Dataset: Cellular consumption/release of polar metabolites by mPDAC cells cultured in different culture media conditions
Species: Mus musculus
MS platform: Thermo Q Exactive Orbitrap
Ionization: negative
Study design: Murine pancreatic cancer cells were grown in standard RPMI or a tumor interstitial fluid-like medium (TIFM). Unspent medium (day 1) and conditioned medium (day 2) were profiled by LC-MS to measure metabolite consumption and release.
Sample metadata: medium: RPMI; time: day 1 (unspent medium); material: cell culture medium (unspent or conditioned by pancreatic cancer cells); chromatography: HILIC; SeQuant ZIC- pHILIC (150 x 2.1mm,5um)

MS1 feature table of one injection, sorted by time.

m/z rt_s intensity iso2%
131.995 831 2.8e4 -
209.069 831 2.0e4 -
135.046 831 1.8e4 -
238.872 832 9.2e4 -
315.851 832 4.5e4 -
350.365 832 2.0e4 -
159.553 832 1.9e4 -
188.941 833 1.0e5 -
318.851 833 5.8e4 -
239.873 833 4.6e4 -
316.850 833 4.5e4 -
242.875 833 4.4e4 -
189.042 833 1.8e4 -
240.873 834 1.3e5 -
184.969 834 5.4e4 -
142.918 834 4.5e4 -
115.004 834 3.7e4 -
320.853 834 2.8e4 -
294.891 834 2.4e4 -
159.491 834 1.8e4 -
237.873 835 9.3e4 -
236.872 835 4.2e4 -
159.550 835 3.4e4 -
313.933 837 1.5e5 -
311.904 837 9.9e4 -
172.936 837 2.2e4 -
368.874 837 2.1e4 -
211.099 837 2.1e4 -
162.895 837 1.9e4 -
127.949 837 1.9e4 -
360.891 837 1.8e4 -
136.045 838 6.4e4 -
237.952 838 4.5e4 -
392.866 838 2.4e4 -
140.979 838 2.0e4 -
414.848 838 1.8e4 -
140.967 838 1.8e4 -
233.926 839 2.1e5 -
234.874 839 6.9e4 -
398.876 839 2.5e4 -
236.955 840 5.7e4 -
423.932 840 1.8e4 -
136.937 841 4.1e4 -
151.119 843 1.6e5 -
94.993 843 1.1e5 -
172.951 843 8.2e4 -
172.953 843 8.0e4 -
172.971 843 6.4e4 -
313.188 843 3.7e4 -
391.911 843 2.8e4 -
408.668 843 2.6e4 -
234.930 843 2.3e4 -
553.869 843 2.3e4 -
215.965 843 1.9e4 -
138.021 843 1.9e4 -
172.967 844 6.1e4 -
314.933 844 3.3e4 -
291.057 844 2.2e4 -
397.044 845 6.7e4 -
159.546 845 3.6e4 -
94.972 845 3.3e4 -
172.980 845 2.5e4 -
172.939 845 2.2e4 -
229.082 846 3.6e4 -
241.088 846 3.0e4 -
156.068 846 1.9e4 -
315.930 846 1.9e4 -
325.086 847 5.1e4 -
350.363 847 1.9e4 -
357.029 849 2.1e4 -
210.902 849 2.0e4 -
138.989 850 1.0e5 -
185.092 851 5.1e4 -
159.605 851 1.8e4 -
294.181 851 1.8e4 -
159.067 851 1.7e4 -
275.937 852 2.9e4 -
160.951 852 2.1e4 -
94.993 855 1.3e5 -
241.967 855 1.8e4 -
122.968 856 7.4e4 -
328.928 856 4.1e4 -
133.993 856 2.1e4 -
270.891 856 2.1e4 -
320.853 856 2.0e4 -
95.985 856 1.9e4 -
180.959 856 1.9e4 -
484.883 857 3.9e4 -
222.917 857 2.3e4 -
142.052 857 1.7e4 -
196.905 858 7.1e4 -
312.901 858 6.2e4 -
350.863 858 5.5e4 -
114.935 858 2.5e4 -
252.926 858 2.1e4 -
135.946 859 4.3e4 -
424.062 859 3.0e4 -
137.942 859 1.9e4 -
288.952 859 1.8e4 -
340.923 859 1.8e4 -
